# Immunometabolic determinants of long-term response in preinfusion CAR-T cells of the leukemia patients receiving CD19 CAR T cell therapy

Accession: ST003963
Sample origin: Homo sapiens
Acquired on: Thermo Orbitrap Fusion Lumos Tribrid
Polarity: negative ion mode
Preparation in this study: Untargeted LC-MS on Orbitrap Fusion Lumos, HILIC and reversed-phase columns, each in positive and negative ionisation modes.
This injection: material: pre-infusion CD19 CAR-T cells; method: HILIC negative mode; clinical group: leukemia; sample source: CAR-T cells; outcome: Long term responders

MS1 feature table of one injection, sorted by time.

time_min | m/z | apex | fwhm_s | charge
7.38 | 122.9758 | 1.1e5 | 13 | -
7.38 | 141.0247 | 1.1e5 | 4 | -
7.38 | 202.0517 | 7.3e4 | 5 | -
7.38 | 202.4716 | 6.5e4 | 3 | -
7.38 | 156.9909 | 6.4e4 | 89 | -
7.38 | 211.0754 | 5.7e4 | 6 | -
7.38 | 202.1092 | 5.3e4 | 5 | -
7.38 | 166.9937 | 5.2e4 | 114 | -
7.38 | 267.0653 | 5.0e4 | 18 | -
7.38 | 147.0200 | 3.4e4 | 8 | -
7.38 | 287.0518 | 3.3e4 | 9 | -
7.38 | 173.1184 | 3.0e4 | 112 | -
7.38 | 124.0040 | 2.9e4 | 28 | -
7.38 | 193.0654 | 2.8e4 | 3 | -
7.38 | 335.0685 | 2.5e4 | 5 | -
7.38 | 743.1828 | 2.5e4 | 13 | -
7.39 | 112.9993 | 2.9e5 | 9 | -
7.39 | 317.0644 | 3.2e4 | 13 | -
7.39 | 156.0302 | 3.1e4 | 40 | -
7.40 | 72.9931 | 2.0e5 | 14 | -
7.40 | 91.0302 | 1.4e5 | 5 | -
7.40 | 90.0197 | 4.1e4 | 25 | -
7.40 | 92.9749 | 3.5e4 | 96 | -
7.40 | 144.9918 | 3.0e4 | 40 | -
7.40 | 97.0295 | 2.7e4 | 102 | -
7.41 | 125.0433 | 4.4e4 | 7 | -
7.42 | 202.0549 | 8.7e4 | 4 | -
7.42 | 141.0116 | 6.9e4 | 4 | -
7.43 | 250.1447 | 3.2e4 | 86 | -
7.44 | 112.9993 | 2.8e5 | 4 | 1
7.44 | 418.9672 | 3.7e4 | 19 | -
7.44 | 282.9576 | 2.6e4 | 28 | -
7.45 | 91.0302 | 1.4e5 | 3 | -
7.45 | 440.8947 | 4.8e4 | 13 | -
7.46 | 190.0155 | 3.7e4 | 5 | -
7.46 | 201.6865 | 3.7e4 | 3 | -
7.47 | 358.9460 | 1.3e5 | 20 | -
7.47 | 440.9492 | 6.6e4 | 13 | -
7.47 | 108.0126 | 4.3e4 | 5 | -
7.47 | 500.9159 | 4.1e4 | 18 | -
7.47 | 141.0557 | 2.9e4 | 93 | -
7.48 | 276.9428 | 1.5e5 | 31 | -
7.48 | 358.8917 | 6.1e4 | 26 | -
7.48 | 119.9470 | 3.5e4 | 24 | -
7.48 | 291.9888 | 3.1e4 | 39 | -
7.48 | 176.9294 | 2.6e4 | 46 | -
7.49 | 112.9993 | 2.7e5 | 2 | -
7.49 | 336.9641 | 8.6e4 | 31 | -
7.49 | 418.9129 | 8.5e4 | 23 | 1
7.52 | 121.0295 | 1.7e5 | 17 | -
7.52 | 91.0302 | 1.4e5 | 6 | -
7.53 | 72.9931 | 2.0e5 | 74 | -
7.53 | 141.0110 | 5.4e4 | 14 | -
7.54 | 202.0898 | 1.8e5 | 4 | -
7.55 | 478.9337 | 2.8e4 | 28 | -
7.56 | 496.8900 | 2.5e4 | 20 | -
7.57 | 141.0265 | 2.8e4 | 3 | -
7.57 | 496.8354 | 2.6e4 | 29 | -
7.59 | 115.0401 | 2.2e5 | 16 | -
7.59 | 124.0040 | 3.2e4 | 8 | -
7.59 | 236.9529 | 3.1e4 | 41 | -
7.60 | 314.9795 | 3.2e4 | 80 | -
7.61 | 128.0354 | 1.8e5 | 12 | -
7.61 | 202.0892 | 1.7e5 | 8 | -
7.62 | 112.9993 | 2.9e5 | 10 | -
7.62 | 116.9286 | 1.2e5 | 90 | -
7.63 | 278.9973 | 5.9e4 | 37 | -
7.63 | 106.0411 | 4.7e4 | 4 | -
7.64 | 336.9098 | 1.4e5 | 30 | -
7.64 | 98.0247 | 1.4e5 | 66 | -
7.64 | 130.0510 | 1.3e5 | 10 | -
7.64 | 254.9065 | 1.0e5 | 31 | -
7.64 | 338.9639 | 9.4e4 | 29 | -
7.64 | 396.9307 | 8.5e4 | 30 | -
7.64 | 414.8871 | 7.3e4 | 29 | -
7.64 | 88.0404 | 6.6e4 | 10 | -
7.64 | 185.1184 | 6.0e4 | 111 | -
7.64 | 194.9399 | 5.8e4 | 37 | -
7.64 | 182.9885 | 5.6e4 | 84 | -
7.64 | 212.0537 | 4.8e4 | 8 | -
7.64 | 360.9458 | 3.9e4 | 29 | -
7.64 | 202.0745 | 2.5e4 | 16 | -
7.65 | 396.8764 | 4.5e4 | 30 | -
7.65 | 202.0268 | 3.3e4 | 18 | -
7.65 | 212.0654 | 2.9e4 | 8 | -
7.65 | 194.9062 | 2.7e4 | 62 | -
7.65 | 436.8688 | 2.7e4 | 19 | -
7.66 | 202.0502 | 6.1e4 | 4 | -
7.68 | 129.0558 | 1.7e5 | 19 | 1
7.70 | 88.0040 | 2.4e5 | 9 | -
7.70 | 93.0094 | 7.2e4 | 108 | -
7.70 | 141.0119 | 3.3e4 | 11 | -
7.72 | 124.0039 | 2.8e4 | 3 | -
7.72 | 102.0098 | 2.7e4 | 81 | -
7.73 | 100.0040 | 1.5e5 | 39 | -
7.73 | 202.4718 | 2.5e4 | 5 | -
7.75 | 91.0302 | 1.4e5 | 7 | -
7.75 | 202.0481 | 4.5e4 | 5 | -
7.75 | 255.9607 | 4.1e4 | 30 | -
7.75 | 438.9234 | 3.3e4 | 27 | -
7.75 | 141.0231 | 6.5e4 | 13 | -
7.75 | 456.8434 | 3.4e4 | 25 | -
7.76 | 88.0040 | 2.5e5 | 5 | -
7.76 | 171.1027 | 1.0e5 | 122 | -
7.77 | 175.0247 | 1.1e5 | 3 | -
7.78 | 115.0401 | 2.2e5 | 6 | -
7.78 | 314.8734 | 7.9e4 | 26 | -
7.78 | 202.4749 | 5.1e4 | 13 | -
7.78 | 474.8536 | 4.7e4 | 26 | -
7.78 | 516.8099 | 2.6e4 | 22 | -
7.78 | 356.9203 | 2.5e4 | 23 | -
7.82 | 494.8278 | 2.7e4 | 14 | -
7.83 | 76.9700 | 8.7e4 | 74 | -
7.83 | 198.9913 | 4.3e4 | 33 | -
7.83 | 234.9290 | 3.8e4 | 14 | -
7.83 | 159.1026 | 2.7e4 | 111 | -
7.84 | 88.0040 | 2.3e5 | 5 | -
7.84 | 116.0255 | 2.0e5 | 17 | -
7.84 | 374.8944 | 1.8e5 | 27 | 1
7.84 | 178.9838 | 5.8e4 | 73 | -
7.84 | 332.8840 | 5.3e4 | 26 | -
7.84 | 119.0251 | 5.0e4 | 92 | -
7.84 | 392.8509 | 3.9e4 | 17 | -
7.85 | 316.9259 | 5.9e4 | 31 | -
7.85 | 213.1494 | 4.9e4 | 113 | -
7.85 | 435.8609 | 3.3e4 | 20 | -
7.86 | 128.0353 | 1.8e5 | 8 | -
7.86 | 202.0363 | 3.1e4 | 7 | -
7.87 | 200.0548 | 4.1e4 | 9 | -
7.88 | 453.1226 | 6.4e4 | 29 | -
7.88 | 141.0234 | 6.0e4 | 12 | -
7.88 | 372.1228 | 4.3e4 | 28 | -
7.88 | 476.9079 | 2.7e4 | 5 | -
7.89 | 293.1759 | 5.4e4 | 90 | -
7.90 | 199.0982 | 3.8e4 | 110 | -
7.91 | 172.0361 | 2.1e5 | 5 | -
7.91 | 118.0510 | 1.8e5 | 11 | -
7.91 | 95.0251 | 1.4e5 | 40 | -
7.91 | 202.8091 | 4.6e4 | 3 | -
7.91 | 122.0329 | 4.3e4 | 104 | -
7.91 | 87.0200 | 3.4e4 | 101 | -
7.91 | 292.0161 | 2.9e4 | 12 | -
7.92 | 345.0793 | 3.0e4 | 8 | -
7.92 | 367.0611 | 2.9e4 | 6 | -
7.92 | 343.0940 | 2.9e4 | 3 | -
7.92 | 236.1054 | 2.7e4 | 32 | -
7.93 | 405.1076 | 2.0e5 | 8 | -
7.93 | 374.0938 | 1.6e5 | 28 | -
7.93 | 460.1671 | 1.0e5 | 6 | -
7.93 | 380.0860 | 7.1e4 | 8 | -
7.93 | 269.2121 | 6.1e4 | 106 | -
7.93 | 113.9890 | 3.9e4 | 77 | -
7.93 | 87.0451 | 3.6e4 | 95 | -
7.93 | 242.1761 | 3.6e4 | 73 | -
7.93 | 539.0196 | 3.3e4 | 8 | -
7.93 | 543.0454 | 3.2e4 | 8 | -
7.93 | 169.0870 | 3.2e4 | 107 | -
7.94 | 415.1093 | 8.0e4 | 8 | -
7.94 | 131.0714 | 4.3e4 | 106 | -
7.94 | 455.1017 | 4.3e4 | 8 | -
7.95 | 202.0593 | 2.1e5 | 7 | -
7.95 | 683.2256 | 2.0e5 | 6 | 1
7.95 | 113.0244 | 1.6e5 | 26 | -
7.95 | 175.0247 | 1.3e5 | 11 | -
7.95 | 202.0963 | 1.2e5 | 10 | -
7.95 | 505.1150 | 1.2e5 | 9 | 1
7.95 | 439.0856 | 7.5e4 | 8 | -
7.95 | 202.0443 | 7.5e4 | 5 | -
7.95 | 202.0485 | 7.0e4 | 6 | -
7.95 | 202.1024 | 6.9e4 | 7 | -
7.95 | 311.0983 | 6.2e4 | 28 | -
7.95 | 118.0299 | 6.2e4 | 108 | -
7.95 | 202.1058 | 5.8e4 | 4 | -
7.95 | 565.1359 | 5.3e4 | 9 | -
7.95 | 387.1144 | 5.0e4 | 9 | -
7.95 | 399.1141 | 4.2e4 | 5 | -
7.95 | 297.2435 | 4.0e4 | 96 | -
7.95 | 433.1197 | 3.5e4 | 6 | -
7.95 | 281.2485 | 2.9e4 | 34 | -
7.95 | 187.1341 | 2.5e4 | 33 | -
7.96 | 73.0295 | 2.7e5 | 46 | -
7.96 | 115.0401 | 2.1e5 | 17 | -
7.96 | 116.0254 | 2.0e5 | 5 | 1
7.96 | 417.1249 | 9.3e4 | 7 | 1
7.96 | 202.0994 | 8.9e4 | 13 | -
7.96 | 202.4740 | 7.7e4 | 6 | -
7.96 | 201.6827 | 6.2e4 | 8 | -
7.96 | 459.1356 | 5.9e4 | 7 | -
7.96 | 406.1091 | 5.1e4 | 8 | -
7.96 | 127.0401 | 4.5e4 | 102 | -
7.96 | 765.2287 | 4.3e4 | 7 | 1
7.96 | 363.0909 | 4.1e4 | 9 | -
7.96 | 705.2069 | 3.9e4 | 6 | -
7.96 | 587.1184 | 3.2e4 | 7 | -
7.96 | 383.0651 | 2.9e4 | 7 | -
7.96 | 152.0354 | 2.8e4 | 107 | -
7.97 | 129.0557 | 1.7e5 | 11 | -
7.97 | 100.0040 | 1.5e5 | 10 | -
7.98 | 124.0040 | 3.6e4 | 69 | -
7.98 | 215.0922 | 2.6e4 | 61 | -
